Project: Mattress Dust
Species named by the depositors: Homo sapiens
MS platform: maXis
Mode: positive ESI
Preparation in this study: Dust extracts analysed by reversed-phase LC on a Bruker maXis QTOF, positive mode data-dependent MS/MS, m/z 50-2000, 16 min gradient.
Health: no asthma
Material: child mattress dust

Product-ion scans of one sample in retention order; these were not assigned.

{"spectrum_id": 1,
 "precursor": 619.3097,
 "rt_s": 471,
 "ms2": [[499.355, 58], [500.367, 24], [617.356, 34], [619.308, 999]]}

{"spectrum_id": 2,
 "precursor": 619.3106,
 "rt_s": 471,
 "ms2": [[499.356, 57], [500.359, 22], [539.347, 13], [619.308, 999]]}

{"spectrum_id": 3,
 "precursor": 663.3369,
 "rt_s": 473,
 "ms2": [[543.381, 48], [544.393, 13], [661.396, 25], [663.334, 999]]}

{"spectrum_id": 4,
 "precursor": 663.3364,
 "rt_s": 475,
 "ms2": [[661.389, 107], [663.335, 999]]}

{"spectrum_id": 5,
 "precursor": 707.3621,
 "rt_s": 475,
 "ms2": [[587.416, 32], [607.420, 35], [707.361, 999]]}

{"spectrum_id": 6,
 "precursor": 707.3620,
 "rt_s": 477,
 "ms2": [[588.404, 53], [707.360, 999]]}

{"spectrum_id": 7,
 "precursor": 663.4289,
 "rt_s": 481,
 "ms2": [[662.450, 43], [663.339, 181], [663.428, 999]]}

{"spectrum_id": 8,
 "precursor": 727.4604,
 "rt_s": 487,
 "ms2": [[727.457, 999]]}

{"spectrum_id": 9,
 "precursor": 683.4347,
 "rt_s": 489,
 "ms2": [[683.433, 999]]}

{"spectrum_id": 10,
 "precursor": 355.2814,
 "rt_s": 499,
 "ms2": [[353.352, 999], [355.281, 421]]}

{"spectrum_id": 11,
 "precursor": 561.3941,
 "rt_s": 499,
 "ms2": [[561.394, 999]]}

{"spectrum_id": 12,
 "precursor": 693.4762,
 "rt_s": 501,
 "ms2": [[693.473, 999]]}

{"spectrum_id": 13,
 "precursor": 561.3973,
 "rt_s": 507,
 "ms2": [[561.396, 999]]}

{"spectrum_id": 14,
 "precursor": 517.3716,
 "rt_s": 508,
 "ms2": [[395.119, 13], [517.370, 999]]}

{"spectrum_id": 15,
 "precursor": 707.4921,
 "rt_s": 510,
 "ms2": [[707.489, 999]]}

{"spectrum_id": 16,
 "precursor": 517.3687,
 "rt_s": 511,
 "ms2": [[517.369, 999]]}

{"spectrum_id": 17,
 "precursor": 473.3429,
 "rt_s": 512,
 "ms2": [[133.085, 59], [473.345, 999]]}

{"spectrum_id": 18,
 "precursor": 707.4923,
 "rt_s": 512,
 "ms2": [[707.491, 999]]}

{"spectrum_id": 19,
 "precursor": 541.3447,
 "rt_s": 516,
 "ms2": [[133.090, 67], [177.113, 68], [340.318, 136], [538.828, 73], [541.342, 999]]}

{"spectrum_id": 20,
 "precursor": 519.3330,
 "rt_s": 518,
 "ms2": [[133.083, 72], [375.202, 61], [517.363, 85], [519.329, 999]]}

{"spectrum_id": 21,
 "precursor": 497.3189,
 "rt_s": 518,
 "ms2": [[133.082, 55], [144.076, 38], [177.113, 55], [233.068, 30], [494.312, 51], [494.822, 63], [495.315, 34], [497.319, 999]]}

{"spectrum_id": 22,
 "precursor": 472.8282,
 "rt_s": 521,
 "ms2": [[142.938, 154], [166.088, 76], [391.275, 76], [471.234, 999]]}

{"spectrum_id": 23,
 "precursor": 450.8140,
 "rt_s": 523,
 "ms2": [[369.296, 999], [370.299, 214]]}

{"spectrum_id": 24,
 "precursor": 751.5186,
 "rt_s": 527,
 "ms2": [[751.517, 999]]}

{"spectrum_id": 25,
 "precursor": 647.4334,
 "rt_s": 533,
 "ms2": [[527.392, 55], [647.434, 999]]}

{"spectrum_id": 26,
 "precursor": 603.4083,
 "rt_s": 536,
 "ms2": [[603.310, 81], [603.407, 999]]}

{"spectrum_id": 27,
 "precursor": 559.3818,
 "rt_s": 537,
 "ms2": [[526.351, 22], [559.379, 999]]}

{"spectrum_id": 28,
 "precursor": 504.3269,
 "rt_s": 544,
 "ms2": [[144.078, 51], [177.114, 62], [501.321, 73], [501.830, 54], [504.326, 999]]}

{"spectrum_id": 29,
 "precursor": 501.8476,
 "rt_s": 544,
 "ms2": [[133.082, 667], [144.076, 965], [166.090, 709], [177.109, 999], [333.182, 525], [377.215, 701], [413.285, 529]]}

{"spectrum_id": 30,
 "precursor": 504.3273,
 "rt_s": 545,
 "ms2": [[133.088, 53], [166.089, 40], [501.822, 40], [504.326, 999]]}

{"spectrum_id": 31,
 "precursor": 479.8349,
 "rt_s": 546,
 "ms2": [[133.086, 459], [177.112, 999], [188.099, 440], [221.134, 352], [333.192, 485]]}

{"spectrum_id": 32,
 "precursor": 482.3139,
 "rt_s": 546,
 "ms2": [[177.112, 83], [479.305, 52], [482.312, 999]]}

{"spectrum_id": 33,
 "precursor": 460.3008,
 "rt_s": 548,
 "ms2": [[177.113, 206], [310.305, 103], [457.792, 147], [458.351, 122], [460.298, 999]]}

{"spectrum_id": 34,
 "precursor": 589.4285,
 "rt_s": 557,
 "ms2": [[589.426, 999]]}

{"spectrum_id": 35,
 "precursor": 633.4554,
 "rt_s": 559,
 "ms2": [[633.453, 999]]}

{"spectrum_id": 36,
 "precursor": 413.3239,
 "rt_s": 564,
 "ms2": [[412.419, 42], [413.321, 999]]}

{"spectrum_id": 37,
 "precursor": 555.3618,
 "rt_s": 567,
 "ms2": [[555.360, 999], [555.860, 714]]}

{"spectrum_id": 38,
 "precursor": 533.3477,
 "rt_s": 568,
 "ms2": [[133.086, 45], [166.089, 41], [177.111, 42], [530.372, 58], [531.364, 40], [533.349, 999]]}

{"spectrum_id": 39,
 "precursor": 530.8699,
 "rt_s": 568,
 "ms2": [[133.085, 641], [144.078, 999], [177.112, 635], [333.190, 970], [377.216, 670], [525.271, 846]]}

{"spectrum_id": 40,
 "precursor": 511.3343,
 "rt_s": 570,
 "ms2": [[144.073, 46], [397.265, 56], [508.335, 68], [511.332, 999]]}
